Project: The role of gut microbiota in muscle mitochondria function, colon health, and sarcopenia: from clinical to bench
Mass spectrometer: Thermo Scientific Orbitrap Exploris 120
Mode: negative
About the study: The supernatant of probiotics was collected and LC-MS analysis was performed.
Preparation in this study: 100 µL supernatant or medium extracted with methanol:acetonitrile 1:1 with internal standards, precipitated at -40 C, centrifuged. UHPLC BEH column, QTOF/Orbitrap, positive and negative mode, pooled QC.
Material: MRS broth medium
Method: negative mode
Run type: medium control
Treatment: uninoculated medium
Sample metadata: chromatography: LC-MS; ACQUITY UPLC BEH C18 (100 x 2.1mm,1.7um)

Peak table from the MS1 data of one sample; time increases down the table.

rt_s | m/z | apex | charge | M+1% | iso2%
73 | 347.1 | 5.3e5 | - | - | -
73 | 368.1 | 2.4e5 | - | - | -
73 | 477.2 | 1.9e5 | - | - | -
73 | 174.0 | 1.7e5 | - | - | -
73 | 74.0 | 1.2e5 | - | - | -
73 | 399.1 | 8.7e4 | - | - | -
73 | 459.2 | 6.5e4 | - | - | -
74 | 253.1 | 4.1e5 | - | - | -
74 | 408.0 | 2.9e5 | - | - | -
74 | 521.2 | 2.9e5 | - | - | -
74 | 355.1 | 2.8e5 | - | - | -
74 | 338.1 | 1.5e5 | - | - | -
74 | 408.1 | 1.4e5 | - | - | -
74 | 435.1 | 1.1e5 | - | - | -
74 | 410.1 | 9.8e4 | - | - | -
74 | 312.1 | 7.7e4 | - | - | -
74 | 133.0 | 1.0e6 | - | - | -
74 | 103.0 | 1.6e5 | - | - | -
75 | 235.1 | 1.6e6 | - | - | -
75 | 205.0 | 1.1e6 | - | - | -
75 | 169.1 | 1.1e6 | - | - | -
75 | 376.2 | 5.3e5 | - | - | -
75 | 412.2 | 2.0e5 | - | - | -
75 | 931.5 | 1.5e5 | - | - | -
75 | 296.1 | 1.3e5 | - | - | -
75 | 885.4 | 1.1e5 | - | - | -
75 | 294.1 | 8.7e4 | - | - | -
76 | 140.0 | 1.1e6 | - | - | -
76 | 125.0 | 4.4e5 | - | - | -
76 | 239.0 | 4.2e5 | - | - | -
76 | 929.5 | 3.9e5 | - | - | -
76 | 329.2 | 1.9e5 | - | - | -
76 | 845.5 | 1.6e5 | - | - | -
76 | 321.1 | 1.3e5 | - | - | -
76 | 291.1 | 1.0e6 | - | - | -
76 | 146.0 | 8.4e5 | - | - | -
76 | 269.1 | 3.4e5 | - | - | -
76 | 889.5 | 1.6e5 | - | - | -
77 | 199.0 | 1.5e6 | - | - | -
77 | 187.0 | 4.6e5 | - | - | -
77 | 255.0 | 4.4e5 | - | - | -
77 | 405.1 | 3.7e5 | - | - | -
77 | 273.1 | 3.6e5 | - | - | -
78 | 172.0 | 1.3e6 | - | - | -
78 | 276.1 | 1.2e6 | - | - | -
78 | 212.0 | 1.2e6 | - | - | -
78 | 110.0 | 6.8e5 | - | - | -
78 | 259.0 | 5.8e5 | - | - | -
78 | 305.2 | 4.7e5 | - | - | -
78 | 421.1 | 3.5e5 | - | - | -
78 | 482.1 | 1.5e6 | 1 | 20 | -
78 | 314.1 | 1.5e6 | - | - | -
78 | 300.0 | 6.7e5 | - | - | -
78 | 377.1 | 5.2e5 | - | - | -
78 | 152.0 | 4.2e5 | - | - | -
79 | 306.1 | 1.6e6 | - | - | -
79 | 328.1 | 5.5e5 | - | - | -
79 | 401.1 | 4.7e5 | - | - | -
79 | 70.3 | 2.7e5 | - | - | -
80 | 108.9 | 4.5e5 | - | - | -
80 | 84.0 | 7.0e5 | - | - | -
82 | 94.9 | 1.5e6 | - | - | -
82 | 251.0 | 3.3e5 | - | - | -
82 | 287.1 | 8.3e5 | - | - | -
82 | 975.5 | 3.3e5 | - | - | -
83 | 292.1 | 8.6e5 | - | - | -
83 | 973.5 | 5.9e5 | 1 | 54 | -
83 | 841.4 | 3.5e5 | - | - | -
83 | 442.1 | 3.0e5 | - | - | -
83 | 889.5 | 2.7e5 | - | - | -
84 | 317.1 | 1.2e6 | - | - | -
84 | 234.1 | 1.1e6 | - | - | -
84 | 228.0 | 9.4e5 | - | - | -
84 | 367.1 | 8.6e5 | - | - | -
84 | 231.0 | 7.9e5 | - | - | -
84 | 411.1 | 5.3e5 | - | - | -
84 | 340.2 | 4.2e5 | - | - | -
84 | 333.1 | 3.6e5 | - | - | -
84 | 371.1 | 2.8e5 | - | - | -
84 | 298.1 | 2.0e5 | - | - | -
84 | 271.1 | 1.8e6 | - | - | -
84 | 269.1 | 9.7e5 | - | - | -
84 | 273.1 | 7.2e5 | - | - | -
84 | 148.0 | 5.8e5 | - | - | -
84 | 396.1 | 5.3e5 | - | - | -
84 | 357.0 | 5.2e5 | - | - | -
84 | 376.2 | 4.0e5 | - | - | -
84 | 1017.5 | 3.3e5 | - | - | -
84 | 369.1 | 3.2e5 | - | - | -
84 | 413.1 | 2.5e5 | - | - | -
84 | 341.1 | 2.5e5 | - | - | -
85 | 183.0 | 8.7e5 | - | - | -
85 | 173.0 | 8.1e5 | - | - | -
85 | 242.0 | 7.2e5 | - | - | -
85 | 290.1 | 6.9e5 | - | - | -
85 | 358.1 | 5.6e5 | - | - | -
85 | 125.0 | 5.3e5 | - | - | -
85 | 79.0 | 4.1e5 | - | - | -
85 | 224.0 | 3.2e5 | - | - | -
85 | 359.1 | 3.0e5 | - | - | -
85 | 329.2 | 2.9e5 | - | - | -
85 | 80.0 | 2.6e5 | - | - | -
85 | 208.1 | 2.1e5 | - | - | -
86 | 184.1 | 1.5e6 | - | - | -
86 | 220.1 | 1.2e6 | - | - | -
86 | 256.1 | 1.0e6 | - | - | -
86 | 260.1 | 4.8e5 | - | - | -
86 | 324.1 | 3.7e5 | - | - | -
87 | 196.0 | 1.6e6 | - | - | -
87 | 394.1 | 1.4e6 | - | - | -
87 | 99.0 | 1.3e6 | - | - | -
87 | 143.0 | 1.2e6 | - | - | -
87 | 246.1 | 1.0e6 | - | - | -
87 | 157.0 | 1.0e6 | - | - | -
87 | 254.1 | 6.3e5 | - | - | -
87 | 255.2 | 5.4e5 | - | - | -
87 | 216.1 | 4.7e5 | - | - | -
87 | 75.5 | 4.3e5 | - | - | -
87 | 316.1 | 4.1e5 | - | - | -
87 | 126.0 | 2.5e5 | - | - | -
88 | 84.0 | 1.7e6 | - | - | -
88 | 503.2 | 1.2e6 | - | - | -
88 | 428.1 | 1.1e6 | - | - | -
88 | 144.0 | 9.0e5 | - | - | -
88 | 583.2 | 8.3e5 | 1 | 29 | -
88 | 424.1 | 8.2e5 | - | - | -
88 | 204.1 | 4.7e5 | - | - | -
88 | 100.0 | 4.6e5 | - | - | -
88 | 510.2 | 2.6e5 | - | - | -
88 | 312.1 | 1.6e6 | - | - | -
88 | 198.1 | 1.6e6 | - | - | -
88 | 105.0 | 1.5e6 | - | - | -
88 | 400.1 | 1.2e6 | - | - | -
88 | 524.2 | 1.2e6 | - | - | -
88 | 468.2 | 6.1e5 | - | - | -
88 | 92.0 | 5.0e5 | - | - | -
88 | 609.3 | 4.3e5 | - | - | -
88 | 625.2 | 2.5e5 | - | - | -
89 | 398.2 | 1.6e6 | 1 | 21 | -
89 | 237.1 | 1.3e6 | - | - | -
89 | 217.0 | 7.9e5 | - | - | -
89 | 180.1 | 6.0e5 | - | - | -
89 | 434.1 | 6.0e5 | - | - | -
89 | 203.1 | 5.9e5 | - | - | -
89 | 255.2 | 5.5e5 | - | - | -
89 | 342.2 | 5.5e5 | - | - | -
89 | 354.1 | 5.3e5 | - | - | -
89 | 205.1 | 2.1e5 | - | - | -
90 | 175.0 | 6.1e5 | - | - | -
90 | 307.1 | 6.1e5 | - | - | -
90 | 223.1 | 2.0e5 | - | - | -
90 | 219.1 | 1.9e5 | - | - | -
91 | 350.1 | 8.9e5 | - | - | -
91 | 463.2 | 4.4e5 | - | - | -
91 | 383.2 | 2.9e5 | - | - | -
91 | 123.0 | 2.5e5 | - | - | -
91 | 435.2 | 2.2e5 | - | - | -
91 | 225.1 | 1.9e5 | - | - | -
92 | 456.2 | 1.1e6 | - | - | -
92 | 397.1 | 7.6e5 | - | - | -
92 | 436.1 | 6.4e5 | - | - | -
92 | 348.1 | 5.4e5 | - | - | -
92 | 469.2 | 3.7e5 | - | - | -
92 | 342.2 | 1.1e6 | - | - | -
92 | 274.1 | 8.0e5 | - | - | -
92 | 340.1 | 6.6e5 | - | - | -
92 | 343.1 | 5.1e5 | - | - | -
92 | 442.1 | 3.1e5 | - | - | -
92 | 335.1 | 2.4e5 | - | - | -
92 | 471.1 | 2.2e5 | - | - | -
92 | 492.2 | 2.0e5 | - | - | -
93 | 271.2 | 1.7e6 | - | - | -
93 | 195.0 | 9.0e5 | - | - | -
93 | 290.1 | 8.1e5 | - | - | -
93 | 359.2 | 4.1e5 | - | - | -
93 | 126.0 | 2.8e5 | - | - | -
93 | 120.0 | 2.6e5 | - | - | -
93 | 491.1 | 2.6e5 | - | - | -
93 | 168.0 | 2.1e5 | - | - | -
93 | 521.2 | 1.5e5 | - | - | -
94 | 384.1 | 1.7e6 | 1 | 14 | -
94 | 183.0 | 7.0e5 | - | - | -
94 | 405.1 | 5.2e5 | - | - | -
94 | 455.2 | 4.4e5 | - | - | -
94 | 124.1 | 5.1e5 | - | - | -
94 | 292.1 | 1.2e5 | - | - | -
94 | 417.2 | 7.7e4 | - | - | -
95 | 324.1 | 9.0e5 | - | - | -
95 | 282.1 | 2.0e5 | - | - | -
95 | 81.0 | 1.3e5 | - | - | -
95 | 506.2 | 7.4e4 | - | - | -
96 | 473.2 | 1.4e6 | 1 | 24 | -
96 | 295.1 | 6.1e5 | - | - | -
96 | 145.0 | 4.4e5 | - | - | -
96 | 247.0 | 3.3e5 | - | - | -
96 | 442.2 | 2.2e5 | - | - | -
96 | 212.1 | 1.4e6 | - | - | -
96 | 110.0 | 4.6e5 | - | - | -
96 | 127.0 | 3.4e5 | - | - | -
96 | 248.1 | 2.8e5 | - | - | -
96 | 450.2 | 2.4e5 | - | - | -
96 | 488.2 | 1.6e5 | - | - | -
96 | 404.1 | 1.4e5 | - | - | -
97 | 137.0 | 1.8e6 | - | - | -
97 | 191.1 | 6.9e5 | - | - | -
97 | 329.1 | 6.6e5 | - | - | -
97 | 341.1 | 4.2e5 | - | - | -
97 | 109.0 | 3.3e5 | - | - | -
97 | 362.2 | 2.9e5 | 1 | 38 | -
97 | 93.0 | 2.2e5 | - | - | -
97 | 512.2 | 2.1e5 | - | - | -
97 | 368.1 | 2.0e5 | - | - | -
97 | 383.1 | 1.2e5 | - | - | -
97 | 349.1 | 7.9e4 | - | - | -
98 | 230.1 | 9.0e5 | - | - | -
98 | 153.0 | 8.0e5 | - | - | -
98 | 151.1 | 8.0e5 | - | - | -
98 | 400.1 | 6.9e5 | 1 | 15 | -
98 | 453.1 | 8.1e4 | - | - | -
98 | 953.5 | 6.4e4 | - | - | -
98 | 288.1 | 1.7e6 | - | - | -
98 | 138.0 | 1.4e6 | - | - | -
98 | 259.1 | 9.3e5 | - | - | -
98 | 377.1 | 3.2e5 | - | - | -
98 | 369.1 | 2.5e5 | - | - | -
98 | 390.1 | 1.1e5 | - | - | -
99 | 311.1 | 8.6e5 | - | - | -
99 | 439.1 | 6.5e5 | - | - | -
99 | 378.2 | 3.2e5 | - | - | -
99 | 321.1 | 2.1e5 | - | - | -
99 | 405.2 | 1.5e5 | - | - | -
100 | 289.1 | 1.2e6 | - | - | -
100 | 328.2 | 1.0e6 | - | - | -
100 | 269.1 | 5.9e5 | - | - | -
100 | 122.1 | 3.6e5 | - | - | -
100 | 412.2 | 2.5e5 | - | - | -
100 | 352.1 | 2.5e5 | - | - | -
100 | 476.3 | 2.1e5 | - | - | -
100 | 502.2 | 1.5e5 | - | - | -
100 | 330.1 | 1.1e5 | - | - | -
100 | 160.1 | 8.8e4 | - | - | -
100 | 157.0 | 1.3e6 | - | - | -
100 | 256.1 | 8.5e5 | - | - | -
100 | 415.1 | 4.2e5 | - | - | -
100 | 86.0 | 3.7e5 | - | - | -
100 | 94.0 | 2.7e5 | - | - | -
100 | 413.2 | 1.2e5 | - | - | -
100 | 331.2 | 1.1e5 | - | - | -
100 | 520.3 | 1.1e5 | - | - | -
101 | 214.1 | 1.4e6 | - | - | -
101 | 178.0 | 1.3e6 | - | - | -
101 | 222.1 | 1.2e6 | - | - | -
101 | 273.1 | 1.0e6 | - | - | -
101 | 346.1 | 7.5e5 | 1 | 21 | -
101 | 209.1 | 1.3e5 | - | - | -
102 | 313.1 | 5.7e5 | - | - | -
102 | 128.0 | 7.5e5 | - | - | -
102 | 156.1 | 4.5e5 | - | - | -
102 | 150.1 | 2.7e5 | - | - | -
102 | 407.2 | 9.9e4 | - | - | -
103 | 527.3 | 1.1e6 | 1 | 32 | -
103 | 224.0 | 1.1e6 | - | - | -
103 | 188.0 | 9.4e5 | - | - | -
103 | 246.1 | 7.0e5 | - | - | -
103 | 274.1 | 4.4e5 | - | - | -
103 | 477.3 | 4.3e5 | 1 | 35 | -
103 | 276.1 | 3.8e5 | - | - | -
103 | 315.1 | 3.1e5 | - | - | -
103 | 510.3 | 2.2e5 | - | - | -
103 | 484.3 | 1.6e5 | - | - | -
104 | 410.2 | 2.1e5 | - | - | -
104 | 74.0 | 2.0e5 | - | - | -
104 | 586.4 | 9.3e4 | - | - | -
104 | 325.2 | 7.7e5 | - | - | -
104 | 421.2 | 6.2e5 | - | - | -
104 | 223.1 | 3.2e5 | - | - | -
104 | 195.1 | 2.8e5 | - | - | -
104 | 307.1 | 2.6e5 | - | - | -
104 | 322.1 | 2.3e5 | - | - | -
104 | 479.3 | 1.9e5 | - | - | -
104 | 509.3 | 1.6e5 | - | - | -
104 | 487.4 | 1.6e5 | - | - | -
104 | 370.1 | 1.4e5 | - | - | -
104 | 350.1 | 9.5e4 | - | - | -
104 | 504.2 | 7.6e4 | - | - | -
104 | 284.3 | 7.2e4 | - | - | -
105 | 162.0 | 1.7e6 | - | - | -
105 | 181.1 | 1.2e6 | - | - | -
105 | 295.1 | 7.6e5 | - | - | -
105 | 175.0 | 7.2e5 | - | - | -
105 | 432.2 | 7.4e4 | - | - | -
105 | 430.2 | 7.2e4 | - | - | -
105 | 85.0 | 1.3e6 | - | - | -
105 | 221.1 | 7.0e5 | - | - | -
105 | 319.1 | 4.4e5 | - | - | -
105 | 345.1 | 3.5e5 | - | - | -
105 | 142.0 | 3.3e5 | - | - | -
105 | 211.0 | 2.7e5 | - | - | -
105 | 72.0 | 2.4e5 | - | - | -
105 | 394.2 | 1.7e5 | - | - | -
105 | 507.3 | 1.6e5 | - | - | -
105 | 395.2 | 1.4e5 | - | - | -
105 | 489.2 | 6.6e4 | - | - | -
105 | 499.2 | 5.7e4 | - | - | -
106 | 190.1 | 1.4e6 | - | - | -
106 | 227.0 | 9.5e5 | - | - | -
106 | 207.1 | 7.5e5 | - | - | -
106 | 268.1 | 3.9e5 | - | - | -
106 | 294.1 | 2.3e5 | - | - | -
106 | 420.1 | 2.1e5 | - | - | -
106 | 406.2 | 2.1e5 | - | - | -
106 | 549.3 | 1.6e5 | - | - | -
106 | 435.1 | 1.4e5 | - | - | -
106 | 118.0 | 1.3e5 | - | - | -
106 | 375.1 | 1.2e5 | - | - | -
106 | 517.2 | 1.1e5 | - | - | -
106 | 518.2 | 9.7e4 | - | - | -
106 | 391.2 | 9.7e4 | - | - | -
106 | 428.2 | 7.3e4 | - | - | -
107 | 230.1 | 9.2e5 | - | - | -
107 | 336.1 | 6.4e5 | - | - | -
107 | 449.2 | 4.6e5 | 1 | 34 | -
107 | 155.0 | 3.5e5 | - | - | -
107 | 554.3 | 3.0e5 | - | - | -
107 | 534.3 | 2.4e5 | - | - | -
107 | 314.1 | 1.9e5 | - | - | -
107 | 422.2 | 1.6e5 | - | - | -
107 | 529.3 | 1.4e5 | - | - | -
107 | 473.2 | 1.0e5 | - | - | -
107 | 373.2 | 7.2e4 | - | - | -
107 | 210.1 | 1.1e6 | - | - | -
107 | 240.1 | 1.1e6 | - | - | -
107 | 443.2 | 9.7e5 | 1 | 41 | -
107 | 280.1 | 8.7e5 | - | - | -
107 | 255.2 | 6.9e5 | - | - | -
107 | 402.3 | 3.1e5 | 1 | 38 | -
107 | 252.1 | 2.7e5 | - | - | -
107 | 448.2 | 2.3e5 | - | - | -
107 | 349.1 | 1.4e5 | - | - | -
107 | 468.2 | 1.3e5 | - | - | -
107 | 368.2 | 1.2e5 | - | - | -
107 | 487.2 | 9.5e4 | - | - | -
107 | 416.1 | 8.4e4 | - | - | -
107 | 471.2 | 8.0e4 | - | - | -
108 | 108.0 | 1.4e6 | - | - | -
108 | 138.1 | 1.2e6 | - | - | -
108 | 525.3 | 8.4e5 | 1 | 32 | -
108 | 73.0 | 7.3e5 | - | - | -
108 | 545.2 | 6.5e5 | 1 | 23 | -
108 | 464.1 | 4.8e5 | - | - | -
108 | 97.0 | 2.4e5 | - | - | -
108 | 282.1 | 2.3e5 | - | - | -
108 | 387.1 | 1.4e5 | - | - | -
109 | 149.0 | 7.7e5 | - | - | -
109 | 83.0 | 5.9e5 | - | - | -
109 | 220.1 | 3.9e5 | - | - | -
109 | 440.2 | 1.6e6 | 1 | 22 | -
109 | 119.0 | 1.1e6 | - | - | -
109 | 426.1 | 5.0e5 | - | - | -
109 | 453.3 | 8.0e4 | - | - | -
110 | 363.1 | 1.8e6 | - | - | -
110 | 316.2 | 1.7e6 | - | - | -
110 | 367.1 | 1.7e6 | 1 | 19 | -
110 | 317.1 | 1.5e6 | 1 | 11 | -
110 | 465.2 | 8.7e5 | 1 | 26 | 13
110 | 217.0 | 8.7e5 | - | - | -
110 | 366.1 | 6.3e5 | - | - | -
110 | 380.1 | 5.2e5 | - | - | -
110 | 265.1 | 4.9e5 | - | - | -
110 | 469.1 | 4.6e5 | - | - | -
110 | 496.2 | 4.1e5 | 1 | 47 | -
110 | 139.1 | 3.7e5 | - | - | -
110 | 228.1 | 3.7e5 | - | - | -
110 | 344.1 | 3.6e5 | - | - | -
110 | 335.1 | 2.9e5 | - | - | -
110 | 458.2 | 2.4e5 | - | - | -
110 | 598.3 | 2.1e5 | - | - | -
110 | 322.2 | 1.7e5 | - | - | -
110 | 312.1 | 1.3e5 | - | - | -
111 | 203.1 | 1.2e6 | 1 | 17 | 13
111 | 216.1 | 9.5e5 | - | - | -
111 | 388.2 | 7.0e5 | 1 | 26 | -
111 | 411.1 | 7.0e5 | - | - | -
111 | 206.0 | 4.3e5 | - | - | -
111 | 513.2 | 3.1e5 | - | - | -
111 | 439.2 | 9.3e4 | - | - | -
111 | 511.2 | 8.4e4 | - | - | -
111 | 477.3 | 8.1e4 | - | - | -
111 | 477.2 | 6.2e5 | 1 | 24 | -
111 | 454.2 | 5.7e5 | - | - | -
111 | 166.1 | 4.8e5 | - | - | -
111 | 289.1 | 3.6e5 | - | - | -
111 | 506.2 | 2.6e5 | - | - | -
111 | 297.1 | 2.1e5 | - | - | -
111 | 383.1 | 1.7e5 | - | - | -
111 | 508.3 | 1.4e5 | - | - | -
111 | 408.2 | 8.8e4 | - | - | -
112 | 352.2 | 1.7e6 | - | - | -
112 | 256.1 | 4.4e5 | - | - | -
112 | 431.1 | 2.4e5 | - | - | -
